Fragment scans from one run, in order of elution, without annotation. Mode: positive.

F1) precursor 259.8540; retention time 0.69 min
100.0215/11
104.9795/16
133.0041/42
137.9710/10
138.9655/8
160.9596/36
162.1137/7
187.0202/9
190.1143/8
192.9879/14
200.8993/7
202.9075/11
204.9504/100
211.0569/12
215.1224/15
222.9674/7
225.0684/15
226.1124/12

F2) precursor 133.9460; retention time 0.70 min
60.9892/37
61.0113/13
63.0037/12
73.9469/18
75.0031/58
86.0189/61
86.0268/12
93.0125/66
94.9628/17
96.9587/84
102.0119/25
116.0268/100
120.0225/30
128.9575/32

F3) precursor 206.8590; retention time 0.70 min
83.0440/16
116.9925/15
117.0088/14
120.9522/15
122.9686/20
123.9639/23
128.9499/15
137.0095/13
138.9628/80
148.9415/12
148.9525/17
149.0979/16
164.9763/16
164.9996/14
166.9573/100
182.9913/18
190.9977/48
192.1000/22

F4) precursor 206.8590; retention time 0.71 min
72.9327/11
84.9542/13
114.9571/23
120.9552/26
122.9652/18
122.9738/22
138.9637/100
146.9734/32
164.9782/33
166.9594/98
167.0083/14
168.0188/22
168.9635/15
169.0007/17
169.0356/14
184.9722/15
190.9969/20
191.1089/14

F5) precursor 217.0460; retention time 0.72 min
77.0384/77
96.9606/56
98.9282/63
110.9241/77
125.9096/100
128.8911/56
129.1167/74
131.0285/49
139.0338/95
142.9916/48
147.0074/53
178.9610/63
185.9536/48
186.9713/95
198.8351/93
199.0217/70
201.0421/75
201.0655/52

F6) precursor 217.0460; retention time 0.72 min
130.9918/19
131.1628/22
133.9314/34
133.9412/18
138.9153/24
141.0150/18
147.0052/19
153.0935/18
154.9410/17
170.9366/27
173.0398/35
173.0574/19
178.0101/57
178.9450/21
184.9485/43
184.9586/100
186.9650/20
201.0451/26

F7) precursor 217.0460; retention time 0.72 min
87.0161/19
115.9912/23
128.9629/18
135.9729/55
141.0126/23
154.9481/21
159.0168/42
159.1179/19
170.9347/99
173.0507/20
175.0612/23
175.9968/19
178.9929/18
182.9656/30
183.0597/18
199.9848/22
201.0458/100
201.0598/36

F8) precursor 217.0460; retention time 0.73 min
92.0512/78
99.0405/44
129.9595/57
141.0109/88
148.0088/44
149.0468/80
154.9364/100
154.9452/71
168.9440/62
175.0160/87
176.1187/50
177.0068/59
182.9342/45
184.9576/62
186.9636/45
198.0228/48
199.0196/48
201.0489/54

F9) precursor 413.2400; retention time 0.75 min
189.0241/42
269.1392/29
293.9033/40
304.9075/50
309.2425/36
312.8840/49
321.3402/36
334.8333/31
353.1633/32
354.8753/29
355.2310/42
355.2472/100
371.2310/28
374.1701/39
395.0602/43
396.0728/30
396.2667/30
396.2831/44

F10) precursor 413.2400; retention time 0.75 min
241.9203/100
260.8329/30
296.0533/28
324.8768/27
326.9402/31
338.9257/28
338.9520/30
340.8019/30
350.0562/33
355.2370/65
367.2009/45
367.2184/29
368.2414/37
369.2143/48
396.2346/48
396.2587/74
396.2773/81
397.2597/45

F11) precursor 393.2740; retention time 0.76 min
63.9457/32
202.9374/54
203.8710/28
264.9945/41
277.9177/27
278.8991/32
282.9045/27
288.8462/28
302.7553/46
304.8822/69
307.8790/50
310.8572/28
311.1304/29
311.1756/59
324.9522/100
336.8915/43
338.9287/46
354.8548/29

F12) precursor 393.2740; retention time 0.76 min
129.9833/44
192.9911/30
201.9453/21
260.8321/23
264.9944/39
272.0056/27
276.8879/25
287.7904/25
306.8942/22
308.3211/30
308.8558/34
311.1676/53
334.8515/25
338.9265/100
339.9331/37
347.0226/26
350.8748/30
353.1822/20

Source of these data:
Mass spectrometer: Xevo TQ MS
This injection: run type: blank
Project: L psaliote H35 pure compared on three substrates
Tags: Hyperparasite fungi
Accession: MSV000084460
